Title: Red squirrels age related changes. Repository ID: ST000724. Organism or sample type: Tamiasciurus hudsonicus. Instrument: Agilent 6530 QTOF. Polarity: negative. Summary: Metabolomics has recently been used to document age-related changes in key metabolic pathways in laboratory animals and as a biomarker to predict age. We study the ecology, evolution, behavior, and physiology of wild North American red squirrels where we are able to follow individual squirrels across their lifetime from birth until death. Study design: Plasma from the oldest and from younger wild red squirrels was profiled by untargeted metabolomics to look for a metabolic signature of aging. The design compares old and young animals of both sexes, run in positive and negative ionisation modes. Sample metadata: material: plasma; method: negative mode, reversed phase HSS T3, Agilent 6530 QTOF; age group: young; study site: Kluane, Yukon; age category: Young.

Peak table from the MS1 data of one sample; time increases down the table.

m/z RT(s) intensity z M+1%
378.152 1296 2.8e3 - -
307.211 1296 1.5e3 - -
379.247 1297 2.2e3 - -
555.427 1298 8.5e3 1 33
502.272 1299 8.4e3 - -
580.288 1299 3.4e3 1 32
504.269 1299 3.0e3 - -
503.281 1299 2.0e3 - -
132.939 1299 1.6e3 - -
570.258 1299 1.5e3 - -
529.247 1299 2.4e3 1 42
762.528 1299 2.1e3 1 47
494.290 1299 1.5e3 - -
525.343 1300 4.4e3 1 32
395.245 1300 2.8e3 - -
515.313 1300 2.6e3 - -
173.926 1300 1.8e3 - -
475.291 1300 3.1e3 1 42
459.368 1300 3.0e3 1 36
465.272 1300 1.6e3 - -
586.316 1301 5.4e3 1 34
341.239 1301 2.1e3 - -
349.236 1301 5.1e3 1 25
649.398 1301 1.5e3 1 41
331.213 1302 6.0e3 - -
297.307 1302 1.5e3 - -
335.221 1302 2.8e3 1 25
375.238 1302 2.4e3 - -
391.166 1302 2.0e3 - -
552.286 1303 5.8e3 - -
828.537 1303 3.8e3 1 48
395.170 1303 3.0e3 - -
554.287 1303 2.4e3 - -
394.147 1303 2.1e3 - -
347.205 1303 2.1e3 - -
630.303 1303 2.0e3 - -
498.267 1303 1.7e3 - -
433.130 1303 1.7e3 - -
667.413 1303 1.6e3 1 33
269.212 1303 6.7e3 1 19
545.240 1303 2.9e3 - -
804.539 1303 2.8e3 1 48
528.287 1304 6.7e3 1 27
277.145 1304 5.7e3 - -
467.303 1304 3.8e3 1 29
481.283 1304 3.7e3 - -
405.263 1304 2.1e3 - -
465.310 1304 1.6e3 - -
606.305 1304 2.7e3 - -
199.170 1304 1.9e3 - -
482.294 1304 1.8e3 - -
457.273 1304 1.6e3 - -
403.246 1305 2.7e3 - -
223.169 1305 2.6e3 - -
474.263 1305 6.6e3 - -
313.236 1306 1.8e3 - -
407.279 1306 4.7e3 1 36
450.264 1306 2.8e3 - -
433.297 1306 2.3e3 1 31
365.142 1306 1.9e3 - -
477.254 1307 3.9e3 - -
380.255 1307 2.0e3 - -
136.892 1307 1.6e3 - -
431.290 1307 2.3e3 - -
419.171 1308 8.2e3 1 28
353.193 1308 1.7e3 - -
271.227 1308 4.2e3 - -
475.291 1308 2.1e3 - -
505.317 1308 1.7e3 1 42
623.379 1309 2.4e3 1 37
436.200 1309 1.9e3 - -
298.156 1310 8.1e3 - -
576.288 1310 5.0e3 - -
329.126 1310 4.6e3 - -
446.229 1310 4.3e3 - -
328.099 1310 3.6e3 - -
423.186 1310 2.6e3 - -
416.147 1310 2.4e3 - -
402.152 1310 1.7e3 - -
919.556 1310 1.6e3 - -
757.489 1310 1.5e3 - -
495.292 1310 1.5e3 - -
451.175 1310 1.5e3 - -
320.068 1310 7.9e3 1 24
257.130 1310 6.6e3 - -
380.167 1310 5.8e3 - -
387.218 1310 5.1e3 - -
519.402 1310 4.6e3 1 33
433.218 1310 4.4e3 1 33
550.312 1310 3.5e3 - -
367.245 1310 3.5e3 - -
477.314 1310 3.4e3 - -
557.441 1310 3.3e3 1 43
838.556 1310 3.1e3 1 49
617.474 1310 2.8e3 1 43
654.304 1310 2.8e3 - -
369.241 1310 2.6e3 - -
396.213 1310 2.5e3 - -
128.950 1310 2.3e3 - -
557.309 1310 2.2e3 - -
117.929 1310 2.1e3 - -
423.190 1310 2.0e3 - -
102.953 1310 1.9e3 - -
399.347 1311 8.8e3 1 28
335.145 1311 7.8e3 - -
359.221 1311 7.3e3 1 26
489.316 1311 5.1e3 - -
293.248 1311 4.6e3 1 20
356.062 1311 3.2e3 - -
403.138 1311 2.7e3 - -
381.258 1311 2.6e3 - -
325.115 1311 2.6e3 - -
360.015 1311 2.6e3 - -
309.172 1311 2.3e3 - -
358.061 1311 2.2e3 - -
110.976 1311 2.2e3 - -
259.126 1311 2.1e3 - -
375.213 1311 1.7e3 - -
619.288 1311 1.7e3 - -
389.194 1311 1.7e3 - -
741.486 1311 1.6e3 - -
716.487 1311 1.1e4 1 44
283.228 1311 6.1e3 - -
134.893 1311 3.9e3 - -
499.275 1311 3.3e3 1 30
854.552 1311 2.9e3 - -
347.102 1311 2.4e3 - -
614.333 1311 2.0e3 - -
503.285 1311 1.6e3 - -
392.192 1311 1.5e3 - -
359.114 1312 7.1e3 1 21
399.214 1312 6.7e3 1 25
429.195 1312 5.7e3 - -
620.277 1312 3.6e3 - -
502.293 1312 3.4e3 - -
895.557 1312 3.1e3 - -
784.475 1312 2.5e3 - -
409.271 1312 1.7e3 - -
878.524 1312 5.2e3 1 54
634.247 1312 3.9e3 1 49
648.262 1312 3.3e3 1 50
812.542 1312 2.6e3 1 62
698.294 1312 2.4e3 - -
516.287 1312 1.9e3 - -
398.176 1312 1.8e3 - -
497.293 1312 1.5e3 - -
855.544 1312 1.5e3 - -
429.301 1313 1.1e4 1 35
243.197 1313 6.2e3 - -
848.542 1313 5.2e3 1 55
882.544 1313 1.9e3 1 57
411.069 1313 7.6e3 1 28
545.238 1313 3.2e3 - -
651.459 1313 2.3e3 1 50
991.580 1313 2.0e3 1 62
615.458 1313 1.5e3 - -
606.304 1314 8.1e3 - -
663.317 1314 3.0e3 1 55
858.537 1314 2.8e3 1 60
596.278 1314 2.3e3 - -
788.542 1314 2.0e3 - -
674.292 1314 1.7e3 - -
539.524 1314 1.5e3 - -
824.544 1314 7.4e3 1 56
610.247 1314 4.0e3 1 46
967.580 1314 4.0e3 - -
624.262 1314 3.5e3 1 37
478.294 1314 3.4e3 - -
269.212 1314 3.3e3 1 24
401.041 1314 2.8e3 - -
693.185 1314 2.1e3 - -
347.257 1314 1.8e3 - -
731.418 1315 5.7e3 1 45
852.472 1315 2.7e3 1 48
928.479 1315 2.1e3 1 50
938.505 1315 2.1e3 1 63
496.101 1315 1.0e4 1 34
73.030 1315 7.5e3 - -
697.431 1315 6.9e3 1 48
380.203 1315 5.7e3 - -
675.363 1315 2.7e3 1 39
475.132 1315 2.6e3 - -
506.130 1315 2.1e3 - -
629.480 1315 2.0e3 1 50
835.354 1315 1.7e3 - -
153.868 1315 1.6e3 - -
534.095 1315 1.6e3 - -
792.369 1315 1.5e3 - -
845.373 1315 1.5e3 - -
397.171 1316 3.2e3 - -
531.136 1316 3.0e3 - -
507.152 1316 2.2e3 - -
828.472 1316 2.2e3 1 52
422.110 1316 2.2e3 - -
771.415 1316 2.0e3 1 51
517.117 1316 2.0e3 - -
765.413 1316 1.9e3 - -
943.579 1316 1.7e3 - -
418.149 1316 1.6e3 - -
271.228 1316 9.3e3 1 19
727.447 1316 6.9e3 1 44
842.554 1316 5.5e3 1 51
369.220 1316 4.0e3 1 30
513.175 1316 3.1e3 1 24
749.428 1316 3.1e3 1 50
336.223 1316 1.6e3 - -
427.207 1316 1.6e3 - -
285.243 1317 6.8e3 1 21
305.248 1317 6.5e3 1 25
371.223 1317 5.3e3 1 24
385.217 1317 3.0e3 - -
155.107 1317 2.8e3 - -
405.265 1317 1.9e3 - -
446.346 1317 1.5e3 - -
401.253 1317 3.2e3 1 29
475.307 1318 1.0e4 1 31
431.289 1318 5.7e3 1 34
309.174 1318 4.5e3 1 21
465.283 1318 3.9e3 - -
497.294 1318 1.9e3 - -
411.247 1318 1.4e3 - -
433.294 1318 7.1e3 1 30
479.337 1318 5.6e3 1 30
487.306 1319 5.8e3 - -
896.533 1319 2.9e3 - -
868.570 1319 2.2e3 1 56
816.574 1320 8.0e3 1 48
622.292 1320 7.1e3 1 27
700.306 1320 5.9e3 1 35
453.161 1320 3.6e3 - -
690.279 1320 2.3e3 1 38
897.550 1320 1.8e3 - -
768.295 1320 1.7e3 1 54
449.294 1320 1.7e3 - -
650.277 1320 9.8e3 1 41
636.261 1320 7.7e3 1 47
283.229 1320 3.1e3 1 21
694.287 1320 2.9e3 1 48
814.559 1320 2.7e3 1 58
363.219 1320 2.6e3 1 25
329.269 1320 2.5e3 1 23
424.158 1320 1.5e3 - -
504.309 1321 8.6e3 1 32
712.263 1321 1.5e3 1 47
836.545 1321 1.0e4 1 51
134.864 1321 2.1e3 - -
880.571 1321 2.0e3 1 67
132.868 1321 1.8e3 - -
570.363 1321 1.7e3 - -
361.239 1322 9.2e3 1 26
173.926 1322 3.6e3 - -
384.229 1322 3.4e3 - -
129.936 1322 3.1e3 - -
179.056 1322 1.7e3 - -
529.315 1322 1.6e3 - -
544.266 1322 9.6e3 1 29
337.238 1322 9.4e3 1 23
391.288 1322 8.1e3 1 32
957.595 1322 5.3e3 1 49
860.542 1322 2.7e3 - -
899.589 1322 2.3e3 1 56
279.229 1322 2.3e3 - -
257.211 1322 2.1e3 - -
466.296 1322 1.7e3 - -
619.296 1322 1.7e3 - -
612.327 1323 1.1e4 1 35
861.550 1323 8.5e3 - -
381.260 1323 7.5e3 1 22
656.319 1323 6.3e3 1 46
594.304 1323 4.3e3 - -
314.119 1323 3.8e3 1 27
953.563 1323 2.7e3 1 66
660.262 1323 2.2e3 1 38
674.275 1323 2.2e3 1 46
646.291 1323 1.9e3 1 33
119.908 1323 1.9e3 - -
857.548 1323 1.7e3 1 72
724.304 1323 1.5e3 - -
144.923 1323 1.0e4 1 17
343.284 1323 4.2e3 1 28
415.219 1323 3.0e3 - -
576.206 1323 2.6e3 - -
163.897 1323 2.6e3 - -
534.239 1323 2.2e3 - -
132.940 1323 2.0e3 - -
977.563 1323 1.9e3 1 56
595.298 1323 1.9e3 - -
215.033 1323 1.8e3 - -
602.301 1323 1.8e3 - -
498.313 1323 1.8e3 - -
981.593 1323 1.7e3 1 70
98.939 1323 1.5e3 - -
598.249 1323 1.5e3 - -
347.257 1324 5.2e3 - -
568.268 1324 5.1e3 - -
307.156 1324 2.6e3 - -
438.263 1324 2.4e3 - -
373.095 1324 1.9e3 - -
583.324 1324 1.5e3 - -
379.263 1324 2.0e3 - -
389.161 1324 1.8e3 - -
279.164 1325 6.1e3 1 17
552.330 1325 4.4e3 1 42
407.284 1325 4.2e3 1 32
101.935 1325 3.6e3 - -
369.237 1325 2.4e3 - -
248.961 1325 1.9e3 - -
174.955 1325 4.6e3 - -
469.320 1325 1.9e3 - -
102.950 1325 1.5e3 - -
335.220 1326 9.7e3 - -
271.227 1326 5.1e3 1 21
862.553 1326 4.6e3 - -
357.263 1326 2.6e3 - -
575.357 1326 2.0e3 - -
887.557 1326 2.0e3 - -
435.309 1326 4.5e3 1 28
351.251 1326 2.9e3 - -
832.571 1327 8.4e3 1 51
636.260 1327 6.9e3 - -
269.212 1327 5.9e3 1 15
225.185 1327 5.8e3 1 16
622.293 1327 5.7e3 - -
700.308 1327 5.6e3 - -
365.232 1327 4.2e3 1 25
840.510 1327 3.8e3 1 32
435.312 1327 3.4e3 - -
486.343 1327 3.4e3 - -
694.286 1327 2.5e3 - -
624.290 1327 1.9e3 - -
349.238 1327 9.5e3 1 24
650.277 1327 7.5e3 1 45
816.574 1327 4.8e3 1 49
868.572 1327 4.0e3 - -
227.201 1327 3.4e3 - -
401.290 1328 5.4e3 1 28
213.185 1328 3.7e3 - -
699.433 1328 2.5e3 - -
669.423 1328 2.1e3 - -
621.505 1328 8.0e3 1 42
956.711 1328 7.7e3 - -
382.183 1328 3.1e3 - -
399.188 1328 2.5e3 1 36
842.591 1329 8.4e3 1 50
386.198 1329 3.0e3 - -
798.519 1329 1.5e3 1 56
578.306 1330 9.7e3 1 32
612.331 1330 8.8e3 1 38
279.232 1330 2.8e3 - -
405.263 1330 1.7e3 - -
977.566 1331 7.9e3 1 59
576.205 1331 4.4e3 1 36
441.320 1331 2.3e3 1 27
528.310 1331 2.1e3 - -
600.206 1331 1.7e3 - -
295.228 1331 4.9e3 1 14
469.318 1331 4.2e3 - -
490.296 1331 3.8e3 - -
794.591 1332 1.1e4 1 46
544.270 1332 6.2e3 1 34
480.312 1332 4.8e3 - -
626.276 1332 4.2e3 - -
579.323 1332 2.1e3 - -
460.288 1332 2.0e3 - -
173.926 1332 1.6e3 - -
351.252 1332 5.4e3 1 23
451.306 1332 3.4e3 - -
947.614 1332 2.2e3 1 52
520.263 1332 1.5e3 - -
397.295 1333 1.1e4 1 27
571.327 1333 9.0e3 - -
573.325 1333 3.8e3 - -
844.576 1333 3.6e3 1 51
546.318 1333 2.4e3 - -
366.265 1333 2.2e3 - -
463.293 1333 1.8e3 - -
375.254 1333 1.1e4 1 24
346.188 1333 3.8e3 - -
868.568 1333 3.5e3 1 52
305.248 1333 3.5e3 - -
622.293 1333 2.8e3 - -
700.306 1333 2.3e3 1 42
870.583 1333 2.0e3 1 51
894.581 1333 1.9e3 - -
387.228 1333 1.7e3 - -
667.300 1333 1.7e3 1 40
432.218 1333 1.6e3 - -
213.186 1334 1.0e4 - -
433.294 1334 4.7e3 1 26
595.383 1334 2.5e3 1 43
464.283 1334 2.4e3 - -
325.198 1334 2.1e3 - -
658.335 1334 2.7e3 1 45
174.955 1334 2.6e3 - -
409.295 1334 2.0e3 - -
117.928 1334 1.8e3 - -
144.923 1335 7.9e3 - -
580.318 1335 6.3e3 - -
369.234 1335 2.6e3 - -
275.169 1335 2.0e3 - -
